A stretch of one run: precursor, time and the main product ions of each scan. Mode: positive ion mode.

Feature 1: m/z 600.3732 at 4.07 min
101.095:218 103.052:185 161.080:185 161.117:192 177.110:318 209.126:318 268.163:371 327.146:225 348.873:218 348.915:199 360.798:238 396.272:225 402.880:258 406.727:218 418.912:232 452.871:185 463.275:199 492.084:225 521.978:199 558.183:179 597.362:245 600.378:999

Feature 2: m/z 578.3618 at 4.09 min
101.056:55 159.123:62 161.091:58 161.114:87 165.096:55 177.109:58 221.125:62 221.148:72 248.891:57 263.180:45 276.914:63 309.056:55 351.251:72 406.820:47 425.269:45 481.278:70 489.189:48 506.189:45 555.457:62 558.976:48 575.854:68 578.361:999

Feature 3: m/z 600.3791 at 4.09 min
89.059:105 147.099:131 172.882:90 227.152:105 233.038:64 271.146:99 329.160:67 337.216:93 343.887:64 408.918:119 438.762:84 438.850:75 443.005:90 498.887:64 525.997:107 534.334:113 540.856:70 541.348:81 543.196:70 549.038:75 579.344:102 600.375:999

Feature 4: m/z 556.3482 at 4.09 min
80.945:202 89.041:76 101.060:104 145.122:120 147.100:104 175.118:107 176.116:149 194.131:95 262.095:98 284.222:114 287.159:92 302.826:92 350.895:104 377.169:120 402.255:95 407.208:70 410.087:104 450.798:101 476.795:130 497.913:92 498.262:92 556.352:999

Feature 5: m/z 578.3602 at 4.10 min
80.950:49 146.987:68 147.099:87 177.115:76 180.102:99 216.937:59 293.122:53 306.090:68 331.217:55 333.185:53 384.822:42 385.229:51 420.849:44 421.221:38 425.292:80 447.013:91 470.832:34 538.963:36 567.875:103 575.345:93 575.840:154 578.365:999

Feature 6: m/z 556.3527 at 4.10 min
89.058:75 103.074:92 133.085:89 147.096:112 154.109:123 191.125:262 216.137:106 257.133:75 275.889:68 292.919:133 304.970:92 306.835:85 393.894:109 404.865:55 485.239:61 488.880:78 533.328:119 545.362:85 553.304:58 556.355:999

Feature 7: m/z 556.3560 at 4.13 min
117.090:114 133.082:108 237.172:81 249.169:84 304.997:129 350.836:78 350.867:129 370.014:57 388.897:150 392.846:75 404.835:78 411.135:84 434.701:84 442.818:69 449.494:81 475.199:51 494.003:63 495.039:51 496.901:96 497.059:108 519.094:57 556.348:999

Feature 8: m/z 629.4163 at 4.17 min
87.042:571 133.081:653 146.126:795 162.102:918 165.099:754 176.122:958 208.131:734 216.101:795 226.954:653 263.181:653 387.237:611 395.263:571 422.451:611 437.198:673 438.770:632 466.667:571 493.016:775 505.090:673 532.135:530 576.039:999 618.392:632 626.857:571

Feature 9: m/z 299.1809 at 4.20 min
80.945:56 140.919:77 147.076:56 222.986:103 243.200:48 244.206:74 253.174:262 257.242:45 258.838:80 264.197:72 299.184:999

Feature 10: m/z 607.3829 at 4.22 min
103.076:152 122.027:119 131.068:119 177.109:142 307.199:85 390.230:108 390.746:119 392.199:95 404.831:95 432.853:108 456.922:88 459.723:81 510.266:108 511.115:108 540.758:112 541.779:102 550.259:78 559.008:95 564.066:105 566.849:132 605.378:169 607.385:999

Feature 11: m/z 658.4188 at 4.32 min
101.058:210 103.076:104 148.031:89 179.114:139 243.097:101 258.148:127 267.183:83 285.141:148 293.206:113 364.840:104 405.253:89 420.809:101 461.951:125 514.816:86 518.677:83 538.686:104 542.023:113 549.002:101 572.738:80 611.842:80 647.420:104 658.422:999

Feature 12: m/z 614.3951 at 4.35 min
80.947:91 82.943:68 89.061:81 133.085:63 147.101:124 156.995:76 247.151:63 329.200:76 342.924:61 394.940:63 415.087:63 421.136:71 421.165:84 501.911:63 535.020:86 535.934:68 550.286:112 589.081:81 591.330:71 599.228:76 611.930:68 614.389:999

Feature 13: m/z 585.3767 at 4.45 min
99.986:96 299.134:90 317.211:87 326.771:114 357.148:63 360.783:75 384.811:54 402.027:51 408.918:63 472.134:57 539.959:60 546.987:78 549.279:54 561.294:57 569.220:114 582.362:117 585.369:999

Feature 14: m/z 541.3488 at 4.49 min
80.946:83 82.944:79 113.055:74 128.953:71 165.922:64 180.890:61 200.948:69 209.139:64 233.129:83 234.928:93 245.811:88 274.964:71 294.206:79 382.887:66 424.864:52 441.911:66 482.736:83 484.379:49 501.305:69 520.971:110 539.297:52 541.343:999

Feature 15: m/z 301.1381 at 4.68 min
98.984:436 125.132:454 245.145:563 247.130:690 251.946:309 265.255:981 265.825:327 299.139:400 299.180:999 299.363:563

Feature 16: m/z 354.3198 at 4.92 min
77.003:79 95.013:87 103.059:174 127.077:92 131.089:92 132.877:53 141.106:132 147.077:95 173.128:74 180.017:66 195.133:87 219.015:66 240.218:74 243.219:87 297.276:79 311.272:55 313.288:187 314.285:71 331.306:999 332.302:134 349.319:113 354.319:380

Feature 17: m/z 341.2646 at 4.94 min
162.892:88 193.121:51 236.926:103 252.180:54 252.232:71 259.170:74 279.129:100 281.290:74 297.226:131 298.273:143 301.137:66 341.269:999

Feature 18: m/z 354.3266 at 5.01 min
75.028:99 77.005:110 77.024:83 85.045:94 99.060:228 125.063:70 131.092:131 141.112:102 167.169:110 183.130:70 185.140:88 191.942:88 199.185:72 205.083:99 299.160:86 313.288:463 320.176:107 331.300:999 332.306:303 349.221:86 349.312:107 349.966:118

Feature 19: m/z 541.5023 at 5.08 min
110.068:74 136.044:56 145.122:92 299.238:66 317.171:48 318.152:62 335.182:74 354.177:64 359.338:60 361.142:86 392.898:74 395.123:56 402.840:68 403.224:76 455.119:56 465.275:54 497.281:76 503.300:54 525.403:56 538.263:54 539.290:54 541.499:999

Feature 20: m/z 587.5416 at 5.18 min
118.083:82 125.095:92 130.156:111 180.896:55 193.129:82 219.156:63 251.267:87 255.112:63 256.900:55 290.111:70 294.263:77 299.141:130 423.094:65 433.795:58 441.147:60 441.320:92 471.827:77 500.905:58 567.525:70 579.316:58 585.395:113 587.546:999

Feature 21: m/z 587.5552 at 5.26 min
184.888:619 239.112:666 245.932:761 305.250:547 335.309:690 339.174:999 342.766:500 345.225:642 368.918:428 374.800:452 383.935:594 426.988:476 451.306:428 474.807:428 512.797:476 515.350:476 538.384:428 552.316:476 557.119:737

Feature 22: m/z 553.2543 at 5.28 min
165.086:54 184.981:50 321.239:38 339.092:40 362.940:56 367.285:50 374.876:47 377.212:61 380.326:52 419.188:43 487.290:43 488.689:49 514.344:144 515.236:66 516.387:49 532.761:52 533.365:59 550.509:56 550.627:292 551.557:52 551.630:130 553.255:999

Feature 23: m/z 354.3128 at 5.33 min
79.020:76 85.043:62 95.015:194 97.096:70 99.062:182 101.042:77 107.082:67 113.074:227 117.073:64 127.093:76 131.086:105 132.091:65 145.085:62 147.080:358 164.118:72 295.275:115 313.293:425 314.295:160 331.300:999 332.306:232 333.305:124 354.318:557

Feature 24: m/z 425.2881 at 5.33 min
87.015:88 162.992:103 186.955:100 277.137:85 282.268:94 288.826:53 343.187:91 363.788:112 365.027:106 365.811:71 366.849:85 393.342:62 405.360:120 423.253:68 423.362:56 425.287:999

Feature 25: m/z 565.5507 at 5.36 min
141.159:199 190.043:131 206.898:162 255.968:152 262.838:152 282.277:999 283.277:194 284.264:131 284.846:183 299.302:727 309.320:366 310.272:157 310.305:931 327.134:141 327.297:126 327.331:199 328.339:178 382.875:167 448.283:178 545.321:162 548.563:141 562.397:178

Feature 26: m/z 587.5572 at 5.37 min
198.855:382 280.110:281 299.149:999 310.309:269 365.916:202 406.037:382 429.083:382 528.306:370 553.328:236 585.255:348 585.472:224

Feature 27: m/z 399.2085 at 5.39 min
113.057:91 151.149:72 157.008:112 179.119:91 197.961:106 212.077:100 218.878:103 219.010:97 244.822:124 265.038:51 276.236:51 311.291:69 332.813:115 340.880:75 361.045:78 367.999:214 378.024:81 380.313:75 380.390:85 397.323:172 397.481:103 399.206:999

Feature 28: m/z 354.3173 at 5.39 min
80.946:75 101.042:167 103.058:75 113.079:299 114.078:82 117.071:92 121.063:77 129.073:85 131.086:189 133.103:77 145.102:77 151.111:77 196.862:85 211.185:112 242.830:77 253.301:85 295.278:95 299.131:85 313.288:202 314.284:82 331.303:999 332.307:309

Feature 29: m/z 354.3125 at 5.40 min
75.026:65 77.005:75 79.020:108 82.944:63 99.064:94 101.959:66 103.055:91 111.112:66 113.077:308 117.071:70 129.071:105 131.089:149 147.083:112 149.014:87 169.136:66 169.160:63 216.912:59 313.291:340 314.292:105 331.301:999 332.302:185 349.319:89

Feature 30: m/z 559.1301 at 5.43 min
209.023:31 223.067:41 241.072:22 249.108:24 304.083:26 308.078:38 309.178:33 339.254:42 347.176:39 355.062:32 357.071:86 376.104:26 430.312:31 442.694:30 445.372:28 526.319:23 556.521:23 557.258:33 557.314:29 557.372:28 557.442:39 559.132:999

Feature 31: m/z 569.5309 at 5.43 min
133.031:49 136.054:50 184.890:41 274.160:69 283.287:82 299.301:60 300.309:67 310.307:61 313.317:36 315.190:44 340.143:36 367.991:33 401.133:37 406.147:41 475.745:33 513.296:32 531.314:45 551.521:104 552.520:40 553.502:44 566.580:82 569.531:999

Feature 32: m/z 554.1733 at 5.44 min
82.945:124 184.885:131 223.064:935 223.877:141 266.990:215 285.013:365 286.004:164 299.058:201 300.059:164 300.360:117 301.207:164 330.153:121 333.236:127 355.066:999 356.074:349 371.046:171 371.095:694 372.098:409 373.090:225 484.933:181 551.631:496 552.636:221

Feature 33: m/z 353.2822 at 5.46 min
75.025:110 101.041:85 117.071:247 131.088:91 132.089:110 147.083:210 157.020:110 158.961:88 173.103:97 181.125:113 200.856:143 205.156:113 227.053:104 293.261:97 298.190:100 299.755:91 313.289:250 314.291:113 315.199:94 331.303:999 349.317:149 351.185:107

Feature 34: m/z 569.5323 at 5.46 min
80.946:43 107.954:47 117.040:61 140.067:32 215.085:42 239.231:33 282.280:152 284.876:48 284.907:38 299.237:31 311.306:42 313.322:33 315.292:46 317.252:35 332.293:37 433.365:42 530.724:36 551.517:33 552.525:61 566.570:54 567.333:42 569.536:999

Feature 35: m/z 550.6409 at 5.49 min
200.947:685 251.186:392 268.838:568 277.154:529 324.955:411 341.260:490 361.790:999 371.230:588 379.174:666 391.360:333 401.140:783 431.965:372 479.730:392 489.288:646 495.281:392 505.457:490 506.365:607 508.970:509 511.329:431 513.806:431 533.336:529 547.366:392

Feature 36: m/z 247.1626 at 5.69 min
107.063:31 107.969:51 123.040:62 124.083:999 125.078:64 170.979:62 190.000:49 194.130:66 205.127:53 206.139:70 221.149:129 236.895:51

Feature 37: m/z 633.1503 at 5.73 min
194.122:31 223.059:51 224.060:33 225.060:78 282.055:30 293.166:43 300.809:40 306.729:36 306.814:35 324.981:28 335.280:31 356.064:38 358.060:54 362.033:28 367.222:34 373.094:103 374.102:70 445.108:32 445.172:30 589.356:30 631.354:29 633.146:999

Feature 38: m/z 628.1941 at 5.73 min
132.991:129 223.063:487 224.060:150 227.019:110 253.233:148 267.001:356 281.052:134 285.011:153 297.085:118 299.059:282 331.098:137 341.013:115 355.066:999 356.073:378 357.058:364 359.030:542 371.101:977 372.095:364 373.099:290 446.134:161 519.151:115 523.030:112

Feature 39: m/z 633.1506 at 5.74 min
166.130:16 207.031:17 208.028:22 223.062:42 224.059:20 225.057:13 266.015:15 270.985:13 355.067:41 356.073:14 357.064:52 371.099:46 372.109:12 373.058:15 373.100:71 374.101:31 375.087:17 432.087:13 447.120:17 449.141:12 570.985:13 633.151:999

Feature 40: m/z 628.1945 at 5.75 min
223.033:114 223.061:469 225.041:108 266.997:146 281.051:273 285.014:123 297.081:192 298.085:100 299.059:276 300.058:126 355.068:874 356.067:545 357.068:210 359.026:122 371.039:97 371.102:999 372.102:268 373.093:237 429.086:139 445.121:291 447.111:137 448.104:103

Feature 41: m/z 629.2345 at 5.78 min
133.065:32 223.059:33 299.112:47 313.067:26 331.101:999 332.102:158 333.113:26 343.099:228 343.211:25 344.104:73 349.111:32 349.931:26 355.064:32 356.064:29 371.102:79 430.090:27 483.242:25 543.434:29 577.123:33 603.347:25 627.214:44 629.233:387

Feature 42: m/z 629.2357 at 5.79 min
121.010:31 224.058:32 299.110:46 299.155:26 310.118:28 315.129:26 321.114:52 326.867:27 331.057:26 331.101:999 332.105:212 333.104:49 343.104:370 344.103:103 356.063:32 371.103:75 372.119:26 415.158:29 511.391:29 576.567:29 590.019:27 629.235:678

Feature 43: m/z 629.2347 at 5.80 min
90.975:26 223.064:38 266.997:27 283.086:25 298.089:24 299.067:27 300.131:28 301.068:25 321.123:32 331.100:999 332.105:249 333.101:69 343.104:229 355.064:30 356.073:54 371.077:59 372.105:42 372.999:29 393.179:28 430.077:31 626.484:31 629.240:779

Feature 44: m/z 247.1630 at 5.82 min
124.031:76 124.085:999 148.087:46 165.112:90 206.139:67 212.874:66 247.167:169

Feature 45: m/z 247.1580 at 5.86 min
116.975:39 124.086:999 125.071:33 148.084:199 165.107:20 189.109:111 204.135:39 244.872:64 245.264:33

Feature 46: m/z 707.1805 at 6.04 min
80.948:51 137.061:44 140.068:62 167.042:51 226.046:55 257.227:64 268.865:44 356.077:67 357.065:46 361.024:133 368.749:62 378.725:67 393.711:60 398.239:67 403.735:50 526.892:46 588.629:71 599.977:50 648.552:55 669.486:60 692.599:71 707.171:999

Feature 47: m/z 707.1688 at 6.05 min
223.064:33 281.053:24 285.014:18 298.083:19 299.084:19 311.893:16 355.074:36 357.063:25 358.058:22 361.031:16 371.112:19 372.101:17 372.733:15 373.105:21 375.094:22 392.110:19 431.086:20 446.111:18 447.114:27 644.015:21 705.509:21 707.169:999

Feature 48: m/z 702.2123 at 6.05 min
207.032:182 209.008:193 223.063:337 225.039:240 265.021:204 268.995:251 281.048:262 285.010:309 297.085:235 298.082:182 341.014:210 355.066:999 356.070:323 357.068:389 359.025:204 371.097:690 373.105:218 429.089:444 430.086:226 431.100:334 445.121:375 446.121:174

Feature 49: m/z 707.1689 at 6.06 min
80.947:11 124.120:12 211.198:9 223.059:20 225.038:17 287.004:9 297.081:18 299.063:13 300.054:11 355.067:21 356.067:12 357.062:21 360.022:10 361.024:21 371.099:36 372.108:19 373.100:35 374.097:17 375.110:9 431.086:37 647.560:16 707.171:999

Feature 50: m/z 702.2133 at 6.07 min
223.062:372 224.062:156 225.047:160 266.996:328 281.050:223 285.003:278 297.082:177 299.058:215 341.013:244 355.067:999 356.066:421 357.063:311 359.027:250 371.098:976 372.103:187 373.096:284 429.099:217 430.083:410 431.079:208 445.118:498 446.117:143 447.119:135

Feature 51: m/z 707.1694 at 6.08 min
90.974:16 143.107:14 155.027:15 248.988:16 260.815:14 265.031:17 281.046:26 355.066:29 356.078:33 357.066:36 371.095:25 372.107:44 373.099:44 408.995:14 429.084:15 430.094:18 431.093:30 432.080:17 447.112:19 703.585:14 705.573:15 707.169:999

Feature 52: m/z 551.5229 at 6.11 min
150.931:352 208.070:470 214.962:470 217.020:367 242.934:470 249.033:382 251.149:602 255.029:514 279.280:808 286.812:367 295.271:543 298.343:999 382.333:455 437.188:411 471.278:705 486.903:602 489.143:617 489.314:631 499.446:500 535.518:529 547.950:617 549.610:720

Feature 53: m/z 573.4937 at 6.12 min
75.885:67 154.119:48 166.898:42 191.899:79 208.002:48 208.887:61 269.142:81 282.788:54 374.731:61 385.345:48 398.956:48 404.731:88 448.801:69 459.502:48 478.874:44 509.310:48 515.312:52 515.409:42 534.017:40 557.652:59 571.267:77 573.497:999

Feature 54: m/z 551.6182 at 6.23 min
150.099:588 161.022:588 209.116:431 253.874:568 269.838:568 296.261:588 297.111:666 300.802:803 339.021:607 346.132:509 363.213:529 363.970:548 383.178:646 401.003:431 412.947:646 452.792:451 492.544:451 493.264:529 501.458:529 513.016:784 517.307:588 549.352:999

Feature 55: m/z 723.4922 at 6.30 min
152.932:26 200.859:31 307.105:37 308.313:31 384.135:28 398.264:26 439.213:51 495.267:52 533.203:29 551.328:117 552.339:37 555.045:28 583.345:32 607.392:65 607.650:31 608.393:70 663.451:268 664.454:114 665.525:41 682.966:42 685.434:999 686.444:440

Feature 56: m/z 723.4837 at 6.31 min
115.075:17 199.023:15 280.090:15 319.803:16 369.350:13 465.037:15 490.951:13 495.263:35 496.265:52 551.322:51 552.346:23 607.385:105 608.384:42 609.408:16 663.450:194 664.464:83 684.474:13 685.435:999 686.365:18 686.441:390 687.440:40 703.448:27

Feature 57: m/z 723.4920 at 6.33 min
307.103:10 342.885:12 365.143:12 383.131:22 439.202:29 495.265:54 496.259:14 551.329:68 552.343:19 607.391:68 608.393:22 663.458:152 664.464:91 665.451:45 685.335:12 685.434:999 685.562:12 686.438:235 687.444:40 703.419:11 703.451:11 721.517:14

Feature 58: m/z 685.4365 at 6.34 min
684.644:6 685.270:6 685.437:999

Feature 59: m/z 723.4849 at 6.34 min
383.132:12 439.199:22 495.264:47 496.263:19 551.323:58 552.336:19 607.391:70 608.396:40 663.369:11 663.455:211 664.456:86 665.459:29 685.438:999 686.368:18 686.439:337 687.439:38 703.434:12

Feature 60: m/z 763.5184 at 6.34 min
101.069:999 102.071:98 102.133:84 254.119:87 284.810:120 345.772:58 345.948:62 428.704:75 429.140:82 457.332:58 539.281:80 552.181:71 553.603:62 558.454:55 594.322:58 632.490:58 647.572:133 663.459:58 675.626:55 677.602:60 724.054:75 747.000:75

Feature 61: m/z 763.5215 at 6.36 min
101.070:999 218.985:88 243.844:70 325.922:70 369.781:70 447.047:58 450.814:56 493.112:63 529.685:102 531.485:63 531.642:60 535.294:65 541.609:95 571.754:76 579.853:56 612.246:74 636.272:67 647.567:134 648.561:72 726.244:58 760.549:60 761.611:67

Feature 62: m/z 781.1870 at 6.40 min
118.118:42 124.083:88 223.062:92 242.825:62 272.973:44 286.003:59 298.075:48 301.060:106 355.073:42 356.071:69 357.078:43 371.103:92 373.094:52 430.090:52 445.118:64 446.115:115 447.118:49 504.097:43 559.504:42 665.369:43 778.248:44 781.189:999

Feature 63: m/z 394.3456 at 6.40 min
80.947:89 107.964:161 187.023:75 191.072:131 215.014:81 252.180:134 338.340:51 348.168:69 349.227:72 394.343:999

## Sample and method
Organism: Homo sapiens
Mass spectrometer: maXis
Study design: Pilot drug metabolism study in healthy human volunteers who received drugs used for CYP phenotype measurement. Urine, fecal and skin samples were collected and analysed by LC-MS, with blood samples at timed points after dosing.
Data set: DrugMetabolism
MassIVE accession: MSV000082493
